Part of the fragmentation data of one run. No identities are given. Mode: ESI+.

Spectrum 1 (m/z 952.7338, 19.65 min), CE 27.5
72.968; 20 | 75.068; 17 | 91.948; 44 | 91.954; 57 | 146.097; 19 |
166.902; 20 | 621.435; 27 | 952.734; 100

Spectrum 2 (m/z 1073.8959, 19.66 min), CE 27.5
86.097; 5 | 91.950; 11 | 102.865; 3 | 119.898; 3 | 125.000; 4 |
179.858; 3 | 184.074; 100 | 196.776; 3 | 212.169; 3 | 308.077; 3 |
352.424; 4 | 547.474; 4 | 649.205; 4 | 791.823; 4 | 800.566; 4

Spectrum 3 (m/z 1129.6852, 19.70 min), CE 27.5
90.977; 100 | 91.948; 25 | 91.954; 43 | 109.050; 13 | 112.114; 12 |
146.170; 14 | 158.965; 74 | 188.811; 12 | 202.258; 12 | 226.952; 29 |
285.692; 13 | 1018.954; 16

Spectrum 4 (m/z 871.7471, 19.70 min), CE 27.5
67.055; 62 | 81.070; 84 | 83.086; 49 | 91.953; 89 | 95.086; 100 |
97.102; 42 | 104.926; 37 | 109.101; 72 | 137.133; 39 | 352.921; 39 |
822.383; 60

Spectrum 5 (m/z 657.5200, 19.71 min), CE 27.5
91.950; 38 | 91.955; 12 | 170.796; 14 | 278.186; 13 | 289.178; 100 |
297.310; 15 | 657.523; 29

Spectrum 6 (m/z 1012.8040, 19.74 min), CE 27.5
91.949; 100 | 91.956; 45 | 135.923; 16 | 143.111; 17 | 451.802; 16 |
513.731; 16 | 546.056; 17

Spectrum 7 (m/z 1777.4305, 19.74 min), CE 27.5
204.347; 21 | 534.677; 30 | 637.617; 31 | 645.493; 38 | 925.727; 48 |
975.743; 100 | 976.752; 86

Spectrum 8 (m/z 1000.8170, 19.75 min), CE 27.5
81.070; 40 | 91.954; 100 | 120.142; 20 | 327.713; 28 | 366.286; 27 |
711.037; 25

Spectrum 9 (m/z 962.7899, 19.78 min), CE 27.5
74.432; 25 | 78.840; 23 | 91.954; 100 | 160.865; 29 | 399.178; 30

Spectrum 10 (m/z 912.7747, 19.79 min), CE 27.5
70.538; 12 | 82.715; 12 | 91.950; 100 | 91.956; 18 | 177.321; 14 |
442.463; 13

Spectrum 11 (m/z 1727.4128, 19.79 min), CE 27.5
121.223; 17 | 140.700; 22 | 177.246; 21 | 192.904; 26 | 223.053; 24 |
224.091; 25 | 899.714; 65 | 925.726; 100 | 926.732; 79 | 1192.416; 41 |
1206.644; 37

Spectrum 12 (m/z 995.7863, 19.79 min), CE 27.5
81.070; 72 | 91.055; 95 | 91.954; 100 | 93.071; 49 | 95.086; 53 |
105.071; 48 | 117.070; 69 | 119.086; 59 | 131.086; 38 | 141.071; 32 |
143.086; 51 | 184.075; 64 | 203.181; 34 | 234.982; 34 | 333.268; 34 |
353.909; 34 | 607.219; 36 | 886.197; 37 | 927.736; 68

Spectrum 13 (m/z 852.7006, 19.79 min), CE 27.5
91.950; 98 | 148.083; 19 | 155.127; 25 | 248.216; 22 | 401.884; 23 |
414.199; 27 | 415.937; 23 | 852.706; 100

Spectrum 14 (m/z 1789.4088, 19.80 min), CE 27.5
184.824; 31 | 185.992; 28 | 198.457; 35 | 210.728; 30 | 277.754; 36 |
855.628; 44 | 925.729; 100 | 926.741; 62 | 960.322; 57 | 1398.615; 53

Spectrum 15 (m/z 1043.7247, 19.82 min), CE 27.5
91.948; 76 | 91.954; 100 | 108.126; 18 | 111.080; 18 | 129.832; 18 |
387.774; 23 | 428.992; 19 | 715.061; 27 | 975.731; 49

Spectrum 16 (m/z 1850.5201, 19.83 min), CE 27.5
127.378; 49 | 131.512; 43 | 181.709; 62 | 633.729; 81 | 938.863; 87 |
1758.485; 100

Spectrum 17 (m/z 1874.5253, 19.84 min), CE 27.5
180.858; 52 | 191.571; 45 | 199.793; 48 | 246.698; 51 | 348.288; 63 |
397.766; 62 | 526.756; 71 | 882.035; 77 | 1385.647; 76 | 1450.216; 100

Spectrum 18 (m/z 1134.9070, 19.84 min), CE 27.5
91.952; 52 | 127.170; 5 | 155.826; 5 | 184.074; 100 | 411.174; 5 |
979.696; 7 | 1051.726; 6

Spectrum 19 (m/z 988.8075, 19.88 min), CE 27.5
85.900; 31 | 91.954; 100 | 104.039; 32 | 254.109; 41 | 294.852; 39 |
301.356; 33 | 408.775; 37 | 523.852; 36

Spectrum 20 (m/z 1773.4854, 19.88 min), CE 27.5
154.885; 47 | 162.578; 42 | 171.717; 53 | 174.449; 53 | 181.273; 46 |
292.376; 61 | 296.297; 77 | 424.859; 73 | 503.476; 77 | 573.493; 78 |
599.503; 100 | 881.332; 84 | 1199.586; 98

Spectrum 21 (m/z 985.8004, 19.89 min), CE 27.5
81.070; 81 | 91.949; 62 | 91.953; 100 | 95.086; 77 | 119.086; 70 |
317.182; 51 | 732.496; 57

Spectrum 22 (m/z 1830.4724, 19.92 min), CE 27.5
152.965; 2 | 233.315; 2 | 263.238; 4 | 557.748; 2 | 599.509; 13 |
600.511; 4 | 603.898; 3 | 621.487; 27 | 622.496; 9 | 645.489; 9 |
646.492; 4 | 647.508; 3 | 649.522; 5 | 671.504; 17 | 672.510; 6 |
875.718; 7 | 901.730; 49 | 902.733; 21 | 951.746; 100 | 952.747; 58 |
977.765; 16 | 978.767; 8 | 1181.794; 3

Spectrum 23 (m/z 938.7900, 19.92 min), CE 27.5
91.952; 100 | 116.983; 9 | 145.856; 11 | 395.874; 13 | 406.103; 11 |
581.654; 12 | 637.713; 11 | 683.724; 11 | 760.850; 12 | 792.410; 12

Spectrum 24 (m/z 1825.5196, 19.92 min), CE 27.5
132.710; 6 | 133.101; 6 | 135.117; 16 | 138.531; 6 | 145.456; 6 |
149.133; 10 | 155.893; 7 | 161.538; 7 | 168.291; 6 | 193.045; 8 |
263.238; 17 | 337.276; 27 | 510.153; 10 | 599.503; 100 | 600.510; 41 |
993.610; 12 | 1078.098; 11

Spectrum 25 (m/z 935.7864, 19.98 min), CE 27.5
67.054; 31 | 81.070; 100 | 91.055; 35 | 91.948; 60 | 91.954; 52 |
95.086; 44 | 97.103; 33 | 104.893; 36 | 119.073; 35 | 161.908; 32 |
171.168; 29 | 202.867; 34 | 593.999; 35 | 920.978; 38

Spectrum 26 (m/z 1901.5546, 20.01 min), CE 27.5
131.085; 29 | 145.759; 31 | 160.230; 31 | 203.178; 52 | 406.286; 57 |
459.039; 47 | 625.529; 61 | 651.537; 100 | 1082.875; 55

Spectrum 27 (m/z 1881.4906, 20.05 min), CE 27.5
327.231; 4 | 339.290; 6 | 625.522; 8 | 626.527; 2 | 647.503; 33 |
648.507; 8 | 669.487; 10 | 670.492; 3 | 951.745; 100 | 952.748; 44 |
977.762; 2

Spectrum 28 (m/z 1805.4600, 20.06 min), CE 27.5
133.101; 2 | 150.989; 2 | 203.180; 2 | 248.300; 3 | 327.231; 5 |
339.291; 7 | 575.508; 4 | 595.477; 6 | 597.490; 6 | 619.472; 8 |
620.480; 4 | 621.490; 7 | 625.520; 6 | 626.524; 4 | 647.501; 31 |
648.506; 15 | 669.488; 15 | 670.491; 4 | 875.710; 49 | 876.718; 24 |
898.866; 3 | 901.740; 9 | 902.733; 6 | 925.723; 17 | 926.729; 13 |
951.744; 100 | 952.744; 58 | 1001.149; 4 | 1583.405; 4

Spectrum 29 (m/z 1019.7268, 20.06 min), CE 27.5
77.054; 4 | 80.008; 3 | 81.070; 5 | 91.951; 24 | 93.070; 4 |
98.994; 4 | 135.973; 4 | 289.856; 4 | 625.521; 7 | 645.500; 4 |
647.504; 35 | 669.480; 10 | 951.743; 100

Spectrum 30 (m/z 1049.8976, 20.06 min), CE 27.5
86.097; 5 | 91.055; 4 | 91.953; 7 | 93.070; 3 | 95.086; 3 |
121.102; 2 | 125.000; 4 | 184.074; 100 | 203.180; 2 | 264.269; 5 |
310.311; 5 | 311.314; 2

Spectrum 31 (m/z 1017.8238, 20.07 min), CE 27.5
73.028; 86 | 74.952; 73 | 91.950; 100 | 364.979; 90 | 444.068; 93 |
642.629; 97

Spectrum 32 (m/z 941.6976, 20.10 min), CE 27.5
80.008; 29 | 91.948; 68 | 91.954; 100 | 800.839; 32

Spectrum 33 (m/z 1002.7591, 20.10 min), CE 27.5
74.060; 28 | 74.097; 40 | 81.070; 54 | 91.055; 38 | 91.948; 37 |
91.954; 42 | 92.058; 21 | 93.070; 25 | 95.086; 23 | 105.070; 34 |
109.101; 19 | 140.913; 19 | 199.802; 22 | 1002.758; 100

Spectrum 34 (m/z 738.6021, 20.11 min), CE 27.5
91.953; 100 | 228.272; 28 | 356.927; 28 | 395.160; 28 | 462.977; 31 |
729.315; 31

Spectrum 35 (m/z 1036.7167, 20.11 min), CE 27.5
91.952; 100 | 201.028; 21 | 229.737; 23 | 746.692; 24 | 951.743; 56

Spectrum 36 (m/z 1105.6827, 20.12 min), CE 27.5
90.977; 86 | 91.949; 100 | 91.955; 59 | 120.104; 28 | 121.047; 24 |
158.964; 53 | 184.074; 24 | 186.849; 27 | 226.951; 30 | 255.855; 25 |
711.437; 27 | 727.524; 30 | 730.393; 32 | 1057.832; 28

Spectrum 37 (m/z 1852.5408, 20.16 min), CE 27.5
131.086; 20 | 133.101; 35 | 135.117; 13 | 161.132; 16 | 171.117; 22 |
185.133; 17 | 203.180; 38 | 244.868; 16 | 265.258; 22 | 269.228; 35 |
287.237; 21 | 302.862; 25 | 337.277; 29 | 339.290; 61 | 340.295; 19 |
352.606; 22 | 575.507; 25 | 601.523; 75 | 625.521; 100 | 1394.349; 27

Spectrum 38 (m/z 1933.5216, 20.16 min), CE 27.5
153.911; 18 | 177.553; 17 | 193.656; 19 | 249.633; 21 | 951.735; 53 |
977.760; 100 | 978.767; 37 | 1003.773; 54 | 1879.291; 31

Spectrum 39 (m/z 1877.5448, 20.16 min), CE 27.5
135.117; 39 | 147.118; 35 | 180.285; 26 | 187.917; 24 | 203.180; 70 |
235.587; 32 | 318.020; 31 | 337.279; 43 | 339.292; 72 | 444.688; 38 |
601.528; 84 | 625.526; 84 | 651.544; 100

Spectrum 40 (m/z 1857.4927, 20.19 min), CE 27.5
291.383; 3 | 307.505; 3 | 327.230; 4 | 337.275; 4 | 339.292; 8 |
353.245; 4 | 355.849; 3 | 404.346; 3 | 421.872; 3 | 469.456; 3 |
575.512; 5 | 597.477; 6 | 621.487; 7 | 625.523; 11 | 645.489; 11 |
646.495; 4 | 647.504; 31 | 648.508; 6 | 651.540; 7 | 652.538; 6 |
673.521; 19 | 695.506; 12 | 696.514; 4 | 749.590; 4 | 901.728; 43 |
902.729; 23 | 927.749; 24 | 928.748; 12 | 951.745; 35 | 952.747; 23 |
977.761; 100 | 978.764; 54 | 1317.502; 5 | 1356.560; 4 | 1581.423; 5 |
1627.768; 4

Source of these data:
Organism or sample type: Mus musculus
Instrument: Thermo Q Exactive Orbitrap
Material: blood plasma
Treatment: vehicle
Medium: high-fat diet
This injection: sample source: Plasma; chromatography: Reversed phase; Thermo Acclaim C30 (150 x 2.1mm,3um); diet: HFD
Data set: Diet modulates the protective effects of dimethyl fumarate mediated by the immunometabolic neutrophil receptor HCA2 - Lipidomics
